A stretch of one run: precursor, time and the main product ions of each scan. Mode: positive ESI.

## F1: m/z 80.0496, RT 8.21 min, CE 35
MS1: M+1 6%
53.039:8 80.050:100

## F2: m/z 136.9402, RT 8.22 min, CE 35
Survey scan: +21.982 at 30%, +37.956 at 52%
81.070:100 95.086:58

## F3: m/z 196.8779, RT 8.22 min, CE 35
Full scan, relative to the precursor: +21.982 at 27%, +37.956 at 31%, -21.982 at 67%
67.427:39 77.609:34 99.255:41 121.320:40 121.674:38 123.372:38 137.197:37 173.534:100 176.511:41 196.878:35

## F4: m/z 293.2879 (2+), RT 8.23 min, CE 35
57.070:38 58.073:19 59.050:100 60.053:28 71.086:55 72.089:21 85.102:36 86.105:21 149.024:43 176.876:20

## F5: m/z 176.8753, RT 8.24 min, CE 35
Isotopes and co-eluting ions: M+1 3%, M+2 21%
61.901:19 111.080:17 119.839:15 176.876:100

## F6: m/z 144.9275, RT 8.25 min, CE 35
62.961:75 72.045:100 72.081:78 73.048:68 94.008:67 121.966:75 142.187:74

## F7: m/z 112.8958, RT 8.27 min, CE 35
59.968:54 95.126:62 112.896:100

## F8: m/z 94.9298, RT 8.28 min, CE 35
63.397:75 83.366:100 87.505:73

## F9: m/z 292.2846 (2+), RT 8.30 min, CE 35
57.070:41 59.050:100 71.086:55 85.102:50 99.117:4 117.092:22 135.102:16 160.902:6 176.876:5 275.260:7

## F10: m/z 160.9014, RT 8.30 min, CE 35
72.081:100 79.077:21 115.910:17 160.902:82

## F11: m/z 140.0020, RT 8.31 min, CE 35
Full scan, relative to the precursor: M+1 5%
60.987:37 61.221:43 63.408:34 65.622:36 67.665:33 69.034:100 80.374:36 87.168:36 98.228:38 98.507:36

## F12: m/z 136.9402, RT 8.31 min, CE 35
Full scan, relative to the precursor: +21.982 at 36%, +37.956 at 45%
81.070:100 81.930:36 95.086:35 131.967:35 132.927:32

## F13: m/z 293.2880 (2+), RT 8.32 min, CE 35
57.070:37 59.050:100 60.053:22 71.086:42 85.102:39 86.105:27 117.091:20 149.024:38 160.902:26 176.876:18

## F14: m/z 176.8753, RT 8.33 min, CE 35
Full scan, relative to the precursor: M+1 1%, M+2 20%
52.515:14 53.764:14 60.320:18 99.797:14 149.551:15 176.876:100

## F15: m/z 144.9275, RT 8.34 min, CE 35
55.434:49 60.839:49 65.712:58 71.931:52 72.081:100 72.420:58 112.470:62

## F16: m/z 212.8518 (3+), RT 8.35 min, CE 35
50.802:21 51.809:17 94.930:21 112.896:22 114.893:29 118.332:19 173.535:58 212.852:100 445.344:20 581.732:17

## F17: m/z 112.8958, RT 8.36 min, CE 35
56.060:75 65.967:74 112.896:100

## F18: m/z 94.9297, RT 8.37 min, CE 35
50.203:85 53.243:89 60.263:91 73.323:89 73.948:100

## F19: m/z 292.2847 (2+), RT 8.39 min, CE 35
57.070:40 59.050:100 69.070:4 71.086:53 85.102:46 117.092:24 135.102:17 160.902:5 176.876:3 275.259:5

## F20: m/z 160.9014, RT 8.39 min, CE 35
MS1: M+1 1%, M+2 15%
55.367:20 63.161:18 70.429:17 72.081:58 78.720:20 88.182:23 130.159:21 160.902:100

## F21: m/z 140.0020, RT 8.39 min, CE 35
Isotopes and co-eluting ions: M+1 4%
50.543:36 56.151:39 62.829:35 69.034:100 93.419:36 99.753:39

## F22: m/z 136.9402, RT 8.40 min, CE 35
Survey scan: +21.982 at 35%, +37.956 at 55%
53.918:30 64.948:34 76.087:33 81.070:100 81.873:31 87.990:35 92.073:39 119.036:44

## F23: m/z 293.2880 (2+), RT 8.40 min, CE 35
57.070:44 59.050:100 60.053:28 71.086:53 85.102:38 86.105:22 149.024:38 160.902:25 173.535:25 176.876:23

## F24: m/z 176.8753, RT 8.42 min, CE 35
50.899:17 70.076:15 109.041:16 116.976:13 120.153:15 131.030:16 138.848:15 176.876:100

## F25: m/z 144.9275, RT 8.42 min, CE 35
56.854:50 72.081:100 77.167:50 86.871:49 88.129:49 97.259:51 137.048:50 141.400:51

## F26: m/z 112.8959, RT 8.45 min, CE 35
53.288:79 55.359:76 64.026:68 66.819:69 68.422:78 68.468:100 71.978:86 97.512:72 109.327:71 110.192:69

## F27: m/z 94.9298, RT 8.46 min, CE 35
63.920:61 74.983:58 94.930:100

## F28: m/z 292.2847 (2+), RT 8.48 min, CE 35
57.070:38 59.050:100 69.070:4 71.086:54 85.102:52 99.117:5 117.092:25 135.102:16 141.164:3 275.259:8

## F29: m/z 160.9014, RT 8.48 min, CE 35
59.734:18 68.535:17 72.081:37 96.729:20 113.356:19 141.744:21 143.729:19 160.902:100

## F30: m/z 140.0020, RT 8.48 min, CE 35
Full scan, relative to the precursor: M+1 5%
51.275:36 51.763:35 62.155:40 66.427:32 67.813:34 69.034:100 69.383:36 95.160:34 102.416:39 120.275:38

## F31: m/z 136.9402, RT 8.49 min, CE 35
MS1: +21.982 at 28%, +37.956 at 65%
50.077:51 59.076:68 79.991:57 81.070:100 95.086:95

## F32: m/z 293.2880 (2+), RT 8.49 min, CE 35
57.070:41 58.074:16 59.050:100 60.053:16 71.086:46 85.102:32 86.105:23 149.024:33 160.902:28 173.547:13

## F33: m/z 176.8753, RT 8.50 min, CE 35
90.025:16 111.079:19 118.058:16 176.876:100

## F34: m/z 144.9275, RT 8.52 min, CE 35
70.065:35 72.045:37 72.081:100 73.085:38 80.969:32 94.896:40

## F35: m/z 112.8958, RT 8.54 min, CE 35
70.065:100 98.874:64 102.858:52 112.896:93

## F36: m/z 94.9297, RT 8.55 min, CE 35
71.977:86 79.098:94 94.930:100

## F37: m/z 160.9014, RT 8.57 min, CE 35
65.905:26 90.917:19 134.001:20 148.989:22 160.902:100

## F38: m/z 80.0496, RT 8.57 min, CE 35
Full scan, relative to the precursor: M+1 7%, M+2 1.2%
53.039:7 80.050:100

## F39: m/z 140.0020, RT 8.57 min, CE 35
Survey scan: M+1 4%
52.347:58 53.646:56 64.345:66 66.326:55 69.008:56 69.034:100 104.784:58 105.324:58 106.059:60 110.727:55

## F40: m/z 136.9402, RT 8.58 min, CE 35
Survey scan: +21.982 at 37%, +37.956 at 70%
59.901:41 81.070:100 87.003:45 95.086:58 115.129:47 119.036:45

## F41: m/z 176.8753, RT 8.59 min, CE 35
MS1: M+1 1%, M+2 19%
60.056:18 70.065:39 71.069:34 111.080:21 176.876:100

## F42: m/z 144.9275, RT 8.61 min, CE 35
54.640:89 67.244:100 77.465:86 79.741:82 83.376:89 86.060:93 92.577:89 96.909:91

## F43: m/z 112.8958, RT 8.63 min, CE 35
70.065:100 91.051:34 112.896:73

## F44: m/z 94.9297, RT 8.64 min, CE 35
51.860:88 51.962:90 60.566:88 63.763:90 77.149:91 82.290:91 82.792:97 83.185:100

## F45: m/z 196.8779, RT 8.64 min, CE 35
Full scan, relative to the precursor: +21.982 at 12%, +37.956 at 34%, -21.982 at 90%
83.879:52 122.906:69 141.135:47 196.879:100

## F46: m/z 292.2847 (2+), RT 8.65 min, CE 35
57.070:42 59.050:100 71.086:52 85.102:54 99.117:4 117.092:25 135.102:18 160.902:4 176.876:4 275.259:6

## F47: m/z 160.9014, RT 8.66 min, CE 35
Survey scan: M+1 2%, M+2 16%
52.326:26 53.359:26 53.512:27 61.770:29 65.713:25 73.497:27 85.112:24 121.690:26 160.902:100

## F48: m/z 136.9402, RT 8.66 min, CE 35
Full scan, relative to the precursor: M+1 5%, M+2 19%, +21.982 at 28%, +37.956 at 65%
79.055:25 81.070:100 95.086:30 119.035:26

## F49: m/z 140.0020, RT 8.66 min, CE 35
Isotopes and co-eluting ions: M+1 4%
65.921:50 68.911:52 69.034:100 71.960:52 77.066:51

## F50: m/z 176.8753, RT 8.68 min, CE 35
111.080:24 117.011:18 141.951:18 172.975:17 176.876:100

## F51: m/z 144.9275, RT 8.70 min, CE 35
52.352:63 53.090:67 54.067:57 68.989:74 69.689:75 70.065:100

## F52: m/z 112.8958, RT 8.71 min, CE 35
57.961:96 70.065:100 86.880:84

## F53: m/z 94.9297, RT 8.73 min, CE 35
67.023:97 80.870:81 87.962:80 89.050:80 94.930:100

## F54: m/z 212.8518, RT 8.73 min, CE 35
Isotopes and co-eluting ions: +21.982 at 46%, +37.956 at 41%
55.899:63 64.033:60 94.930:75 114.893:66 143.876:68 149.975:78 149.990:100 149.999:72 172.013:59 212.853:100

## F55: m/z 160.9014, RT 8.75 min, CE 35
60.993:31 68.919:33 98.877:33 160.902:100

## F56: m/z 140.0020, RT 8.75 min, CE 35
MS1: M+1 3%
55.795:37 57.246:40 65.791:40 67.364:47 69.034:100 72.657:43 79.957:39 87.432:39

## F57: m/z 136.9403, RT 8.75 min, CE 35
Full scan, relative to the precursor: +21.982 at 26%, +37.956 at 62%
81.070:100 89.889:62 93.910:61 108.104:61 109.868:65 119.036:77

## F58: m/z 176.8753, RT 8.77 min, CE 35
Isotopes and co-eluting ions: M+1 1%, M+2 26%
72.072:14 79.083:16 85.924:16 176.876:100

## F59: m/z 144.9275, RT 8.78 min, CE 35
52.548:80 70.123:68 85.330:72 86.060:100 87.562:76 94.436:69 102.839:72 118.090:71 121.207:72 123.900:69

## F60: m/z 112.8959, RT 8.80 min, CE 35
52.548:73 57.274:62 65.760:60 83.579:65 97.835:66 112.896:100

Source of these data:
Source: Vibrio cholerae
Instrument: Thermo Fusion Orbitrap
Method: hilic pos
Strain: N16961 background
Material: bacterial cells
Sample: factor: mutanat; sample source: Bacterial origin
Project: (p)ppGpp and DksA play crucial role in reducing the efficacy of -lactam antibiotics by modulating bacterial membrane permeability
